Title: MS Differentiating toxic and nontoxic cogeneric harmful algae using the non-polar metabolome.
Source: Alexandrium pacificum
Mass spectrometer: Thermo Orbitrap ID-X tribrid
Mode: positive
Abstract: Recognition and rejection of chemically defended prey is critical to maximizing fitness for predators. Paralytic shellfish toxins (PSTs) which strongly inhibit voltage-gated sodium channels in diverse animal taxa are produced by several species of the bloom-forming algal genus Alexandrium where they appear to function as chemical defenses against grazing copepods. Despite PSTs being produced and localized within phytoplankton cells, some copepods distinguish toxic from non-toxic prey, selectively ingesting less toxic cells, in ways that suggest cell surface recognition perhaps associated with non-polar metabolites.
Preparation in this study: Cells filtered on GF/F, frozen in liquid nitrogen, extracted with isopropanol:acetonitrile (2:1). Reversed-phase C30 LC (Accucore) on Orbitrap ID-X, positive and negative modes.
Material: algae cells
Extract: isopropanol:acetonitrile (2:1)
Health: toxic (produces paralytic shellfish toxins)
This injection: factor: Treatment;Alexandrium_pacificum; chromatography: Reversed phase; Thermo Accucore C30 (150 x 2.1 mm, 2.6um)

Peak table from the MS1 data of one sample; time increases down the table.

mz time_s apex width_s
435.383 164 9.5e5 15
747.592 165 3.3e6 2
760.647 165 2.7e6 3
765.603 165 1.7e6 2
715.455 165 1.4e6 4
601.480 165 1.3e6 3
587.465 165 1.2e6 8
673.501 165 9.0e5 9
589.444 165 7.1e5 6
545.454 165 4.7e6 3
742.637 165 3.3e6 3
647.450 165 2.9e6 3
642.494 165 2.3e6 4
475.376 165 2.1e6 4
509.456 165 2.0e6 17
575.465 165 1.9e6 4
768.635 165 1.9e6 25
772.500 165 1.9e6 3
659.522 165 1.9e6 6
531.439 165 1.8e6 4
603.496 165 1.4e6 4
782.651 165 1.4e6 35
619.491 165 1.1e6 4
857.610 165 1.1e6 3
388.342 165 1.1e6 5
547.433 165 1.0e6 10
759.651 165 9.7e5 2
701.533 165 9.5e5 10
839.563 165 9.4e5 6
741.643 165 9.4e5 11
615.498 165 9.3e5 12
699.597 165 8.9e5 22
628.551 165 8.9e5 19
715.548 165 8.6e5 10
686.499 165 8.5e5 7
703.548 165 8.4e5 4
843.595 165 8.1e5 6
717.564 165 8.1e5 11
661.538 165 7.9e5 4
605.475 165 7.7e5 7
593.514 165 7.5e5 23
773.590 165 7.4e5 9
607.530 165 7.2e5 20
523.472 166 3.7e6 7
886.536 166 1.5e6 4
393.298 166 1.4e6 11
661.502 166 8.2e5 9
613.523 166 7.3e5 14
694.504 166 2.4e6 6
553.483 166 1.5e6 8
696.484 166 1.4e6 3
549.488 166 1.3e6 11
740.487 166 1.0e6 3
798.646 166 8.3e5 26
916.630 166 8.2e5 7
828.656 166 8.1e5 10
673.538 166 7.7e5 6
409.404 166 7.2e5 9
654.567 167 2.4e6 37
570.509 167 2.2e6 15
812.531 167 2.1e6 3
367.357 167 2.0e6 4
1550.966 167 1.6e6 3
416.373 167 1.5e6 10
738.625 167 1.5e6 28
605.420 167 1.5e6 3
493.462 167 1.3e6 13
840.656 167 1.1e6 6
683.602 167 1.1e6 25
331.227 167 9.9e5 3
826.677 167 8.9e5 13
854.672 167 8.3e5 33
896.683 167 7.7e5 18
510.460 167 7.6e5 16
681.586 167 7.2e5 30
610.541 167 2.9e6 15
796.666 167 9.0e5 35
1555.921 167 8.0e5 3
675.462 167 7.8e5 3
437.399 168 2.6e6 4
692.489 168 2.2e6 6
662.499 168 1.1e6 4
453.394 169 3.8e6 4
834.588 169 3.2e6 3
524.504 169 2.6e6 3
454.426 169 1.4e6 4
477.467 169 1.3e6 8
610.468 169 1.1e6 5
557.497 169 8.9e5 5
554.514 169 3.7e6 10
568.530 169 3.5e6 32
610.577 169 2.6e6 7
682.598 169 1.9e6 34
653.591 169 1.2e6 7
639.575 169 1.1e6 24
666.603 170 2.0e6 28
367.336 170 1.6e6 3
580.566 170 1.2e6 14
636.505 170 8.3e5 3
774.516 171 1.6e6 3
864.575 171 8.8e5 13
818.557 171 3.1e6 4
1004.631 171 1.2e6 5
668.583 172 1.8e6 44
563.503 172 1.0e6 26
784.573 172 9.5e5 6
537.415 172 8.0e5 3
717.470 172 7.6e5 5
981.555 172 4.0e6 5
1745.080 172 3.5e6 3
814.547 172 2.9e6 3
850.560 172 2.3e6 13
1935.164 172 2.3e6 4
1554.997 172 1.8e6 3
607.436 172 1.7e6 3
868.651 172 1.6e6 4
902.614 172 1.4e6 9
338.342 172 1.1e6 4
656.583 172 9.9e5 6
381.373 172 9.7e5 5
623.536 172 9.0e5 3
173.449 172 8.3e5 6
528.499 173 2.7e6 5
744.541 173 2.1e6 3
841.579 173 1.9e6 4
756.541 173 1.9e6 4
333.242 173 1.1e6 3
852.557 173 1.0e6 5
866.672 173 8.1e5 29
824.625 173 7.9e5 4
808.667 173 7.7e5 45
340.357 173 7.3e5 4
612.483 174 2.4e6 4
720.520 174 2.2e6 5
467.410 174 2.8e6 6
988.599 174 1.4e6 3
840.641 174 1.0e6 4
636.484 174 9.2e5 6
740.546 174 7.5e5 7
626.572 175 2.3e6 19
696.520 175 1.7e6 6
718.505 175 1.4e6 4
851.563 175 1.3e6 12
736.645 175 1.1e6 15
449.399 175 8.7e5 6
822.682 175 7.1e5 29
696.614 175 1.9e6 26
668.619 175 1.4e6 9
435.420 175 1.3e6 6
556.530 175 1.3e6 9
708.614 175 1.2e6 34
684.578 175 1.1e6 26
580.424 175 1.0e6 3
794.687 175 9.5e5 24
836.698 175 7.3e5 20
598.541 176 1.5e6 37
752.640 176 1.4e6 20
780.672 176 1.2e6 19
682.635 176 1.2e6 21
722.536 176 7.5e5 7
580.530 176 1.9e6 20
694.635 176 1.3e6 25
740.640 176 9.6e5 40
780.493 176 7.4e5 5
915.646 177 1.2e6 3
561.451 177 7.9e5 6
796.615 177 2.4e6 4
470.504 178 4.4e6 4
737.761 178 4.2e6 4
482.493 178 3.4e6 4
958.698 178 1.0e6 5
805.812 178 1.0e6 3
524.540 178 1.0e6 7
414.442 178 7.2e5 5
760.573 178 2.8e6 3
871.620 178 2.5e6 4
467.446 178 8.5e5 4
677.478 178 8.1e5 6
552.535 179 4.1e6 4
608.598 179 3.6e6 4
836.604 179 3.3e6 3
724.645 179 1.5e6 20
654.603 179 1.2e6 28
815.615 179 1.2e6 2
650.608 179 1.1e6 21
539.523 179 1.0e6 11
855.594 179 8.6e5 4
793.486 179 8.1e5 3
825.584 179 7.7e5 3
592.567 179 7.3e5 12
507.477 180 3.1e6 5
437.399 180 1.8e6 4
770.557 180 1.3e6 4
790.562 180 1.1e6 6
726.625 180 1.1e6 36
577.446 180 9.1e5 6
681.622 180 8.8e5 29
875.854 180 7.2e5 2
624.593 180 1.9e6 11
537.488 180 1.8e6 12
